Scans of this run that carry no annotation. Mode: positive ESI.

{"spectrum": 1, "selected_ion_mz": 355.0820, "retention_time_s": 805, "peakList": [[73.0493,979],[79.0579,110],[84.0473,92],[85.0664,53],[87.0465,51],[88.0298,131],[88.0806,178],[92.0621,40],[99.0675,59],[102.0926,136],[103.0749,44],[116.0579,112],[165.9864,126],[168.0001,41],[186.1928,708],[186.2277,69],[202.9085,54],[222.9478,202],[223.9673,84],[236.1410,66],[250.9760,999],[251.9768,214],[252.9537,224],[252.9741,134],[253.9661,76],[254.9379,74],[255.9244,45],[267.0080,798],[267.2321,45],[268.9839,112],[269.0021,84],[285.0140,54],[296.9274,47],[313.3445,53],[325.0031,44],[341.0269,43]]}

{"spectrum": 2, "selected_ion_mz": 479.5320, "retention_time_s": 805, "peakList": [[55.0586,35],[69.0737,359],[70.0765,58],[71.0863,57],[83.0893,999],[85.1062,305],[88.0782,85],[93.0745,77],[95.0884,44],[95.0961,35],[97.1051,486],[98.1070,69],[111.1227,112],[134.9908,33],[149.1267,48],[150.0960,27],[153.0605,27],[161.1389,28],[164.1149,27],[170.1277,42],[171.0158,34],[199.9804,43],[212.2440,28],[213.0956,28],[215.9931,29],[251.1818,28],[267.1221,29],[358.1333,32],[377.0971,34],[378.0695,35],[388.3623,44],[406.1483,60],[441.2949,43],[441.3150,30],[460.9675,51],[462.4360,65]]}

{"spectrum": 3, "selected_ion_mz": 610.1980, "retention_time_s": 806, "peakList": [[73.0506,231],[74.0513,15],[147.0709,337],[148.0739,37],[149.0508,173],[150.0506,18],[207.0394,51],[221.0913,563],[222.0924,82],[223.0889,39],[248.9955,21],[250.9765,53],[265.0272,117],[266.0275,18],[267.0074,999],[268.0076,180],[268.9926,295],[269.9905,39],[270.9828,32],[281.0591,661],[282.0598,142],[283.0564,62],[285.0168,56],[299.0697,17],[326.9751,165],[327.9765,32],[328.9756,19],[341.0273,22],[355.0792,380],[356.0797,107],[357.0782,45],[384.9620,49],[400.9963,282],[401.9943,89],[402.9914,54],[415.0491,16]]}

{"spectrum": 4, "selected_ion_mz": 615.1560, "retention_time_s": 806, "peakList": [[147.0697,5],[149.0671,6],[223.0900,9],[267.0035,5],[268.0069,5],[269.0088,10],[270.9877,6],[283.0591,6],[467.1118,9],[615.1543,999]]}

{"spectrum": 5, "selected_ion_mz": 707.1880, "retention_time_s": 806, "peakList": [[97.1049,6],[121.1059,7],[136.0630,6],[227.2113,6],[262.2744,6],[269.0046,15],[283.0580,10],[305.9918,7],[357.0707,5],[431.1868,5],[432.0922,6],[434.1315,6],[452.4673,7],[476.0459,5],[485.1295,5],[502.1536,7],[558.5511,8],[589.3098,5],[679.0073,7],[707.1854,999]]}

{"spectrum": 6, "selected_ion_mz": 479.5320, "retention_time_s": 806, "peakList": [[55.0572,98],[69.0752,329],[71.0885,198],[79.0574,105],[80.0632,33],[81.0724,87],[83.0898,894],[84.0913,100],[85.1055,414],[88.0767,48],[95.0924,90],[97.1054,999],[105.0713,38],[108.0847,36],[109.1003,47],[111.1206,378],[112.1172,32],[114.0617,32],[123.0848,31],[123.1041,32],[126.1014,50],[153.1653,35],[170.0739,47],[173.1421,50],[220.0025,32],[230.2610,32],[237.0158,39],[277.0923,38],[286.2281,40],[292.9781,36],[295.1374,34],[306.0277,32],[317.3032,32],[367.2860,59],[393.3281,38],[406.1845,44]]}

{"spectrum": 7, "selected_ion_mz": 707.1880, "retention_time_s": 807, "peakList": [[81.0708,6],[95.0873,10],[111.0844,7],[133.1015,6],[195.0988,6],[197.0872,6],[231.2149,6],[255.2442,10],[256.2494,12],[270.2480,9],[270.9963,6],[282.0638,5],[283.0515,10],[354.3815,12],[355.3863,6],[357.0867,6],[396.4308,5],[439.2146,5],[488.3213,6],[498.2987,5],[508.4931,8],[564.2401,5],[705.5038,6],[707.1871,999]]}

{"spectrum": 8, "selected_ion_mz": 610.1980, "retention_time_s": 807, "peakList": [[73.0508,205],[74.0531,17],[147.0709,326],[148.0721,37],[149.0499,143],[150.0510,21],[207.0398,57],[221.0917,480],[222.0925,69],[223.0902,30],[248.9936,25],[250.9766,46],[265.0274,104],[266.0283,19],[267.0076,999],[268.0074,165],[268.9931,278],[269.9897,42],[270.9809,20],[281.0593,628],[282.0610,125],[283.0582,57],[285.0183,52],[299.0714,14],[326.9760,140],[327.9763,37],[328.9723,15],[341.0238,23],[355.0797,363],[356.0808,104],[357.0767,44],[384.9625,43],[386.9594,14],[400.9956,281],[401.9965,88],[402.9935,45]]}

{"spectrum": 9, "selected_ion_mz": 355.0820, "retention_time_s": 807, "peakList": [[71.0538,19],[71.0889,30],[72.0878,15],[73.0513,29],[74.0641,29],[84.0904,13],[85.1049,15],[88.0227,18],[88.0803,217],[95.0907,62],[99.0656,13],[100.0798,19],[102.0961,235],[107.0885,14],[116.0578,13],[116.1116,44],[130.1254,20],[142.9457,12],[144.1460,14],[166.9899,25],[184.2110,16],[186.1917,999],[186.2259,39],[187.1934,189],[188.1961,21],[222.9424,27],[228.2451,13],[242.2555,21],[250.9764,80],[252.9647,30],[267.0053,48],[268.0040,14],[268.9845,12],[270.9664,12],[313.3487,14],[325.0053,14]]}

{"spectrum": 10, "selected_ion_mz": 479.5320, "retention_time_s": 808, "peakList": [[55.0563,95],[69.0735,478],[70.0768,102],[71.0883,113],[72.0444,37],[79.0592,31],[81.0793,55],[83.0889,828],[84.0950,210],[85.1061,279],[86.1075,29],[95.0879,43],[97.1050,999],[98.1060,26],[104.8471,31],[107.0541,26],[108.0859,33],[111.1218,119],[112.1269,95],[113.1392,36],[125.0452,31],[149.0963,27],[187.0212,84],[242.2572,27],[320.0017,31],[348.1718,37],[365.0802,26],[378.0626,50],[419.2177,35],[434.1286,36],[437.1412,30],[452.3034,31],[460.4721,29],[462.9520,26],[463.2812,29],[475.2053,26]]}

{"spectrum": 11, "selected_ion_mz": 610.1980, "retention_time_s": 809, "peakList": [[73.0507,241],[74.0534,18],[147.0709,303],[148.0724,37],[149.0506,157],[150.0495,17],[207.0399,59],[208.0403,18],[221.0912,532],[222.0924,76],[223.0901,36],[248.9971,19],[250.9752,34],[265.0269,100],[266.0271,21],[267.0073,999],[268.0082,161],[268.9938,278],[269.9891,32],[281.0594,641],[282.0591,149],[283.0563,49],[285.0179,62],[299.0699,16],[326.9750,140],[327.9746,26],[328.9680,20],[355.0801,386],[356.0804,101],[357.0802,52],[384.9636,42],[386.9513,16],[400.9952,277],[401.9962,78],[402.9902,46],[415.0506,27]]}

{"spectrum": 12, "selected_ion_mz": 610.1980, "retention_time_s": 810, "peakList": [[73.0508,231],[147.0710,314],[148.0716,34],[149.0502,141],[150.0468,14],[207.0412,50],[221.0915,468],[222.0922,82],[223.0875,39],[248.9956,29],[250.9746,38],[252.9563,27],[265.0272,106],[266.0249,24],[267.0073,999],[268.0070,182],[268.9921,285],[269.9887,49],[270.9879,18],[281.0591,580],[282.0610,111],[283.0568,72],[285.0167,54],[299.0700,20],[326.9747,144],[327.9780,26],[328.9715,16],[339.0497,16],[355.0794,337],[356.0787,104],[357.0759,53],[384.9610,38],[400.9949,276],[401.9961,81],[402.9903,37],[415.0470,19]]}

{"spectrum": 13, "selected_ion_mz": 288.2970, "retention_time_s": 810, "peakList": [[70.0686,495],[71.0609,44],[71.0727,33],[71.0922,50],[85.1083,53],[88.0801,999],[89.0758,30],[91.0587,27],[95.0627,28],[103.1003,31],[106.0897,834],[107.0938,109],[108.0961,35],[113.0296,41],[131.0871,28],[133.0991,27],[143.9740,38],[147.1056,32],[149.0898,55],[150.0676,50],[163.0729,33],[178.9719,112],[179.0097,72],[186.9859,36],[201.0903,32],[205.0245,37],[207.0084,55],[209.9359,42],[222.9424,66],[224.7449,38],[240.2525,31],[249.0026,36],[250.9772,129],[270.2856,237],[274.2214,41],[288.3008,539]]}

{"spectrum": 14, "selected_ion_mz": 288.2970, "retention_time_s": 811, "peakList": [[70.0690,454],[72.0929,24],[77.0488,24],[81.0472,26],[84.0527,48],[85.1040,82],[88.0793,999],[89.0813,43],[106.0898,633],[107.1051,28],[129.0750,51],[134.0776,26],[134.9984,26],[138.0250,29],[143.0797,44],[175.1163,31],[178.9709,77],[184.1213,25],[205.0141,26],[205.0274,43],[205.1639,36],[207.0028,37],[216.1562,66],[224.9166,60],[226.2604,28],[244.1214,35],[244.2674,26],[245.2779,26],[250.9579,107],[250.9755,234],[250.9986,36],[270.2907,156],[271.2966,49],[273.1409,27],[275.1651,38],[288.3001,521]]}

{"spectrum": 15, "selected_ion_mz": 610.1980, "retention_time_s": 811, "peakList": [[73.0507,263],[74.0512,15],[147.0707,339],[148.0722,57],[149.0501,182],[151.0488,15],[207.0392,61],[221.0910,522],[222.0915,70],[223.0859,27],[239.1001,19],[250.9782,67],[265.0284,86],[266.0317,12],[267.0072,999],[268.0090,176],[268.9911,256],[269.9910,29],[270.9877,26],[281.0594,661],[282.0589,148],[283.0573,45],[285.0174,55],[299.0696,21],[326.9758,144],[327.9785,37],[328.9724,20],[355.0792,358],[355.1187,11],[356.0788,93],[357.0771,40],[384.9637,53],[385.9669,13],[400.9950,283],[401.9942,90],[402.9930,39]]}

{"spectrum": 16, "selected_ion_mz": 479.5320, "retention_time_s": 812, "peakList": [[55.0589,52],[55.0707,44],[57.0773,52],[69.0327,50],[69.0734,639],[71.0882,78],[81.0733,72],[83.0887,999],[84.0925,59],[85.1036,121],[95.0894,152],[97.1063,986],[98.1097,91],[111.1220,290],[123.0509,40],[124.0842,72],[136.1211,46],[153.0642,65],[156.0711,49],[171.0219,55],[195.1269,59],[214.2580,41],[215.1824,44],[238.1616,53],[265.0010,130],[278.1009,49],[315.1740,59],[340.1736,43],[354.9018,43],[375.2442,41],[422.1515,43],[439.1275,81],[441.3047,72],[450.1910,49],[463.1549,49],[470.4180,46]]}

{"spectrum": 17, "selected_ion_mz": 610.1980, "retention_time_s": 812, "peakList": [[73.0505,228],[147.0698,311],[148.0672,31],[149.0510,167],[150.0528,18],[207.0391,80],[221.0916,534],[222.0949,88],[223.0872,45],[250.9768,42],[252.9625,21],[265.0288,121],[266.0292,15],[267.0063,999],[268.0073,191],[268.9877,199],[269.0085,71],[269.9879,23],[270.9835,19],[281.0596,613],[282.0615,115],[283.0581,71],[285.0173,74],[287.0092,19],[326.9763,128],[327.9768,30],[328.9706,23],[355.0791,376],[356.0759,120],[357.0774,38],[384.9605,57],[385.9582,15],[386.9525,21],[400.9947,306],[401.9959,77],[402.9887,56]]}

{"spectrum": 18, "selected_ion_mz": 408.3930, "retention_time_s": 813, "peakList": [[72.0490,31],[81.0733,12],[86.0637,48],[95.0895,34],[96.0864,13],[109.1048,10],[114.0595,33],[212.2085,148],[212.2440,180],[213.2128,21],[213.2477,32],[228.2387,14],[230.2542,82],[240.2398,999],[241.2444,104],[254.2547,153],[255.2606,23],[256.2370,38],[268.2354,26],[296.2721,17],[380.3990,470],[381.4011,115],[382.4097,18],[408.3962,84]]}

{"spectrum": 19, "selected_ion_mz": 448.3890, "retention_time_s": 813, "peakList": [[93.0748,227],[95.0897,182],[105.0755,265],[106.0762,166],[107.0870,88],[119.0921,103],[131.0933,115],[133.1065,260],[145.1056,105],[146.1057,105],[147.0680,105],[157.1091,97],[159.1248,138],[168.0921,115],[177.0939,103],[179.1068,111],[182.1161,109],[183.1239,129],[207.0355,234],[208.0551,99],[212.2405,184],[224.9669,134],[237.1745,90],[240.1942,136],[240.2394,999],[241.2458,136],[266.9802,195],[292.9875,91],[361.3341,94],[364.1033,96],[380.3888,116],[388.0872,91],[406.1163,663],[407.1194,340],[408.1135,272],[408.3876,234]]}

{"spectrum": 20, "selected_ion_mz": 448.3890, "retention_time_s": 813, "peakList": [[93.0701,97],[95.0907,95],[105.0731,418],[107.0926,104],[119.0875,117],[128.0646,93],[131.0876,181],[133.1089,251],[141.9853,169],[145.1084,281],[155.0903,92],[159.1271,142],[171.1346,120],[183.1267,248],[185.1432,157],[195.1201,124],[209.0348,141],[212.2437,164],[221.1396,101],[234.1433,118],[237.1674,99],[240.2358,515],[241.2433,100],[251.1919,143],[264.9701,95],[266.9742,100],[292.9800,99],[305.9937,99],[324.9945,99],[364.1034,277],[380.4035,178],[388.1129,99],[406.1200,999],[407.1235,333],[408.1038,172],[408.3987,148]]}

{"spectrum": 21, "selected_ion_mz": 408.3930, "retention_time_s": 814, "peakList": [[56.0508,13],[72.0476,35],[79.0580,13],[83.0925,14],[86.0652,49],[93.0587,11],[93.0768,10],[95.0539,15],[95.0897,32],[114.0601,54],[124.0787,23],[128.0710,18],[165.0536,15],[212.2076,250],[212.2439,194],[213.2204,24],[213.2470,25],[224.2463,15],[228.2409,29],[230.2550,96],[231.2663,14],[240.2394,999],[241.2415,92],[242.2540,15],[254.2578,121],[255.2602,30],[256.2342,22],[257.9052,14],[268.2318,14],[282.2443,20],[298.2753,13],[352.3563,12],[380.3966,455],[381.4033,142],[382.3996,18],[408.3933,57]]}

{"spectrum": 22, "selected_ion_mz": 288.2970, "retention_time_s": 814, "peakList": [[57.0749,76],[70.0695,244],[71.0707,29],[71.0905,112],[74.0641,35],[84.0906,29],[85.1034,68],[88.0798,999],[91.0537,54],[95.0585,48],[102.1018,114],[104.0768,30],[104.0991,43],[106.0904,802],[107.0851,44],[107.0960,88],[120.0896,34],[124.0916,73],[130.0723,40],[148.0814,30],[148.0966,38],[161.0491,50],[166.1039,34],[166.9809,49],[175.0072,31],[176.9820,33],[179.0071,35],[179.0231,30],[205.0250,56],[207.0014,78],[222.9421,54],[244.2729,125],[250.9768,249],[252.9513,99],[270.2875,147],[288.2977,344]]}

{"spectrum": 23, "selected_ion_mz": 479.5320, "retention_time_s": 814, "peakList": [[69.0733,542],[71.0906,73],[73.0684,168],[81.0774,282],[83.0901,999],[83.1179,66],[85.1042,380],[91.0628,108],[93.0778,73],[95.0864,432],[97.1045,824],[98.1079,118],[105.0779,62],[109.1050,66],[110.1058,83],[111.1210,278],[121.9170,69],[126.1430,64],[135.1194,93],[137.1353,64],[159.0746,214],[166.8743,64],[171.1295,60],[179.1127,204],[215.1420,62],[217.0872,64],[252.9572,152],[256.2780,62],[268.2776,73],[291.9734,60],[334.0275,64],[336.8697,66],[338.1651,62],[381.2329,75],[434.1484,62],[441.3205,230]]}

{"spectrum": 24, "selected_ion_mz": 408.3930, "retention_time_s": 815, "peakList": [[72.0486,35],[79.0579,17],[82.0704,16],[86.0643,87],[93.0740,31],[95.0541,14],[95.0896,42],[96.0938,12],[109.1034,34],[114.0603,28],[131.0748,12],[143.9807,13],[149.0614,21],[187.1568,14],[210.1043,12],[212.2072,259],[212.2432,272],[213.2075,49],[213.2433,14],[214.2150,15],[226.2287,15],[230.2581,125],[240.2398,999],[241.2438,184],[242.2536,25],[254.2572,205],[255.2592,53],[256.2338,24],[268.2376,35],[282.0692,18],[296.2676,14],[306.9983,11],[380.3988,455],[381.4014,80],[382.4171,21],[390.3806,30]]}

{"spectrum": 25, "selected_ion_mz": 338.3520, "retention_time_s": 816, "peakList": [[67.0573,265],[69.0739,276],[70.0782,171],[71.0898,182],[77.0401,280],[79.0585,432],[81.0749,661],[82.0786,216],[83.0908,999],[86.0629,334],[91.0575,560],[92.0638,169],[93.0747,590],[94.0756,219],[95.0894,741],[97.0684,225],[97.1039,945],[100.0789,238],[105.0743,280],[107.0889,641],[108.0978,120],[109.1072,652],[110.1051,145],[111.0848,369],[111.1276,329],[114.0965,291],[121.1113,160],[122.1046,116],[135.1204,443],[139.1176,156],[144.9872,127],[171.0927,129],[184.2204,136],[265.0201,171],[280.2743,134],[296.3310,225]]}

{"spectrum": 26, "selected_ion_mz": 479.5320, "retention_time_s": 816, "peakList": [[69.0689,461],[69.0771,69],[79.0596,48],[81.0732,137],[83.0895,916],[84.0949,164],[85.1048,200],[85.9215,42],[91.0561,78],[93.0724,77],[95.0883,161],[97.1057,999],[98.1072,145],[110.0135,47],[111.1216,345],[121.1087,45],[160.0852,156],[171.0097,65],[172.1189,90],[181.1603,58],[204.9788,57],[227.9949,47],[230.2491,82],[254.2536,50],[255.2416,63],[266.0963,83],[280.2072,65],[281.2996,75],[292.1099,103],[293.9828,132],[320.1282,52],[350.1768,43],[391.3861,90],[405.2046,47],[411.1329,43],[414.3735,170]]}

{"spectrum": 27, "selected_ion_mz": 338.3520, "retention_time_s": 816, "peakList": [[55.0493,118],[67.0591,283],[69.0755,173],[71.0898,108],[72.0853,151],[77.0459,106],[79.0588,688],[81.0749,558],[83.0893,999],[84.0926,114],[86.0661,189],[86.0934,110],[88.0787,116],[91.0576,608],[93.0650,125],[93.0757,201],[95.0886,836],[96.0894,113],[97.0694,403],[97.1047,440],[100.0824,92],[105.0761,106],[107.0899,712],[109.1004,100],[110.1103,98],[111.0854,203],[121.1037,903],[123.1208,155],[128.1156,124],[135.1211,201],[137.1233,140],[172.1751,146],[224.1659,98],[240.2698,106],[248.9961,142],[265.0227,140]]}

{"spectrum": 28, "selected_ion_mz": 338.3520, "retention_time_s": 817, "peakList": [[67.0563,193],[69.0725,611],[71.0899,161],[72.0836,169],[72.0988,240],[79.0581,919],[81.0723,803],[83.0896,749],[84.0900,198],[85.1061,179],[86.0645,188],[86.1000,211],[91.0575,369],[93.0733,999],[95.0903,781],[97.0687,333],[97.1058,887],[100.0788,238],[107.0898,880],[109.0999,131],[111.0854,255],[114.0955,196],[120.0889,156],[121.1061,424],[125.1036,230],[128.1123,175],[135.1197,536],[136.1215,131],[142.1251,156],[149.1394,235],[167.0797,141],[169.9807,203],[191.1841,151],[248.9978,136],[265.0287,238],[294.3291,134]]}

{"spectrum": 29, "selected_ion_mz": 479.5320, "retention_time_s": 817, "peakList": [[57.0735,53],[69.0735,336],[71.0904,280],[79.0566,49],[81.0710,86],[83.0896,999],[85.1052,241],[97.1060,749],[107.0895,95],[109.1013,84],[111.1224,141],[113.1003,71],[126.0862,55],[135.0803,104],[145.0096,57],[159.0913,71],[175.1001,49],[178.9805,49],[185.1406,51],[186.0153,51],[202.0758,84],[209.1273,91],[230.2533,75],[255.1422,57],[266.1052,68],[275.0382,122],[277.9986,60],[283.2722,88],[284.3192,57],[290.9968,77],[298.3235,57],[336.0202,73],[390.2946,53],[437.1360,99],[441.3152,93],[441.3504,55]]}

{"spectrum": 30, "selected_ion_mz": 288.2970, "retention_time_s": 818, "peakList": [[69.0538,29],[70.0678,722],[71.0917,27],[85.1058,30],[88.0793,964],[89.0782,38],[89.0864,30],[102.0999,53],[105.0752,29],[106.0898,999],[107.0895,44],[107.0974,27],[108.0688,27],[108.9260,30],[140.0556,52],[142.0835,33],[178.9783,25],[182.0879,26],[189.1065,25],[190.1159,46],[206.1098,25],[211.0038,32],[216.0790,25],[222.9438,53],[242.2530,30],[245.2764,25],[248.9865,130],[250.9731,52],[251.0004,114],[268.0001,69],[268.9767,41],[270.2865,87],[271.2792,36],[271.3015,32],[272.1686,26],[288.2974,336]]}

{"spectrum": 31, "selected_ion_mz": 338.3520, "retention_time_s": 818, "peakList": [[67.0577,64],[69.0750,261],[70.0691,62],[71.0870,91],[77.0427,104],[79.0574,206],[81.0736,543],[83.0884,619],[84.0916,74],[85.1051,66],[87.0032,97],[88.0804,81],[91.0594,250],[93.0732,230],[95.0892,999],[97.0676,289],[97.1040,388],[98.1117,69],[100.0808,251],[107.0896,461],[109.1056,242],[111.0791,212],[114.0938,332],[121.1031,423],[123.0865,84],[125.1062,100],[129.0792,70],[135.1186,316],[137.1351,52],[149.1381,172],[191.0085,77],[207.1252,49],[248.2459,69],[251.0287,77],[281.0562,108],[323.2584,55]]}

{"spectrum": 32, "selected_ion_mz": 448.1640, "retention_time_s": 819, "peakList": [[98.0102,28],[105.0741,13],[141.9832,185],[165.9843,25],[167.9752,12],[182.9837,16],[183.9943,46],[207.0381,13],[223.0087,29],[224.9678,86],[225.9671,14],[235.0042,23],[248.9676,67],[264.9899,20],[266.9796,145],[267.9817,25],[268.9786,17],[277.9967,22],[291.0013,26],[301.9921,12],[304.0097,14],[305.0196,10],[306.9974,95],[308.0052,18],[308.9956,19],[320.0086,64],[321.0079,12],[322.0035,15],[364.1039,11],[406.1130,26],[406.1546,119],[407.1478,30],[408.1492,13],[430.1534,47],[431.1603,13],[448.1665,999]]}

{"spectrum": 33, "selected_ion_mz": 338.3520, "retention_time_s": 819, "peakList": [[67.0586,305],[69.0738,386],[72.0866,453],[77.0418,212],[79.0578,293],[81.0734,462],[83.0885,999],[84.0913,108],[86.0640,246],[88.0789,155],[91.0574,125],[93.0725,740],[95.0887,445],[97.0694,497],[97.1043,664],[98.1087,248],[100.0808,267],[105.0721,305],[107.0906,522],[109.1045,246],[110.1078,123],[111.0868,257],[111.1252,104],[114.0955,142],[114.1306,134],[121.1037,617],[135.1237,439],[136.1288,163],[149.1400,293],[167.0919,112],[167.1472,100],[230.0519,144],[284.2995,115],[296.3405,182],[296.9229,125],[297.3322,216]]}

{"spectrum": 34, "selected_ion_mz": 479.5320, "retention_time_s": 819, "peakList": [[67.0570,90],[69.0752,539],[71.0891,95],[83.0885,999],[85.1029,331],[91.0566,122],[94.0732,54],[97.1053,503],[110.1115,114],[111.1253,56],[121.1064,62],[129.0722,256],[136.0292,67],[147.1099,71],[157.1098,52],[207.1862,52],[227.1805,103],[249.1428,92],[255.2366,79],[268.0691,62],[283.2788,88],[292.9870,52],[305.9739,54],[306.0059,52],[307.9576,84],[307.9885,88],[314.2510,62],[362.0673,51],[391.0888,54],[399.2879,109],[411.1280,62],[419.8157,75],[437.4273,65],[440.0266,54],[446.1499,62],[450.1720,60]]}

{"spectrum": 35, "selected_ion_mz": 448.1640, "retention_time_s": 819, "peakList": [[98.0111,22],[141.9822,169],[145.1070,9],[165.9823,49],[166.9880,9],[167.9956,11],[182.9886,19],[183.9942,69],[223.0078,22],[224.9655,77],[226.9662,9],[235.0070,30],[248.9672,55],[249.9738,12],[250.9651,12],[264.9863,24],[266.9789,137],[267.9829,20],[268.9752,28],[277.9958,19],[291.0018,22],[292.9899,10],[304.0145,20],[305.9967,9],[306.9978,133],[308.0016,15],[320.0056,55],[334.0204,15],[388.1011,10],[390.0807,10],[406.1503,159],[407.1523,37],[408.1492,14],[430.1531,54],[431.1591,12],[448.1662,999]]}

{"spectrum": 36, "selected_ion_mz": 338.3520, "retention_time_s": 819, "peakList": [[55.0590,105],[65.0405,93],[67.0592,294],[69.0732,455],[71.0919,201],[72.0868,105],[77.0406,195],[79.0585,626],[81.0749,199],[82.0783,95],[83.0883,790],[86.0644,272],[88.0819,203],[91.0614,135],[93.0728,675],[95.0884,757],[96.0904,143],[97.0681,350],[97.0756,155],[97.1054,999],[100.0765,93],[105.0732,175],[107.0880,395],[109.1021,315],[111.0877,155],[114.0953,107],[120.0916,332],[121.1074,240],[122.1018,91],[125.0949,245],[130.9566,147],[135.1177,137],[139.1183,123],[141.8540,159],[252.9561,113],[265.0344,103]]}

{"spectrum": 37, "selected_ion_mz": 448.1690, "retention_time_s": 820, "peakList": [[98.0086,14],[134.0110,9],[141.9831,155],[143.0816,10],[143.9787,16],[145.1064,10],[147.0714,10],[165.9822,46],[166.9857,15],[182.9847,10],[183.9952,44],[192.9926,10],[223.0050,21],[224.9683,90],[235.0070,24],[248.9655,60],[250.9800,10],[264.9864,30],[266.9797,168],[267.9834,24],[268.9771,29],[277.9960,17],[291.0038,30],[292.9911,10],[304.0064,21],[306.9965,110],[308.0024,13],[308.9938,19],[320.0092,67],[321.0116,12],[390.0835,10],[406.1505,142],[407.1622,18],[430.1552,58],[431.1554,19],[448.1658,999]]}

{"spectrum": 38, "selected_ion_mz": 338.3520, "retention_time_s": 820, "peakList": [[57.0727,71],[69.0724,167],[72.0859,96],[79.0570,394],[81.0727,567],[83.0887,699],[86.0660,263],[86.1002,119],[88.0802,211],[91.0606,307],[93.0731,728],[95.0878,999],[97.0684,513],[97.1046,448],[100.0823,119],[105.0685,88],[107.0843,556],[107.0932,328],[109.1050,438],[111.0863,277],[111.1229,275],[114.0982,298],[115.0968,96],[121.1059,217],[122.1082,94],[129.1140,129],[135.1252,92],[149.1368,227],[207.0424,129],[208.0380,71],[227.1900,77],[248.9912,125],[281.0536,121],[294.1415,73],[296.3396,108],[297.9711,83]]}

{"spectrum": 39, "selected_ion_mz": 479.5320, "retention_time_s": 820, "peakList": [[69.0748,464],[71.0885,69],[81.0758,162],[83.0897,470],[85.1052,164],[95.0885,283],[97.1052,999],[107.0884,90],[109.1029,94],[111.1229,140],[169.9786,89],[171.0347,58],[180.9988,56],[183.9803,117],[196.9854,64],[220.9863,71],[221.9946,64],[240.2386,106],[252.9502,98],[259.1307,62],[292.9761,156],[294.9822,125],[308.2125,125],[334.0178,71],[338.0313,125],[377.0650,60],[379.1894,60],[390.0777,94],[392.0664,96],[392.0911,59],[427.2428,64],[437.4247,79],[446.1512,87],[447.1410,98],[448.1400,162],[461.9649,75]]}

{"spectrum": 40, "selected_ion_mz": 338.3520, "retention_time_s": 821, "peakList": [[67.0567,211],[69.0732,528],[71.0901,129],[77.0425,268],[79.0585,504],[81.0744,928],[83.0553,92],[83.0882,999],[84.0935,147],[85.1042,98],[86.0646,192],[86.1006,145],[91.0574,301],[93.0743,688],[94.0775,121],[95.0914,680],[97.0671,327],[97.1079,592],[100.0791,201],[100.1178,178],[105.0738,94],[107.0888,460],[109.0957,113],[109.1069,309],[111.0853,223],[111.1261,135],[121.1057,330],[125.0977,117],[128.1101,121],[135.1162,448],[149.1338,133],[179.0260,131],[228.8731,90],[254.2902,192],[280.3102,107],[296.3134,168]]}
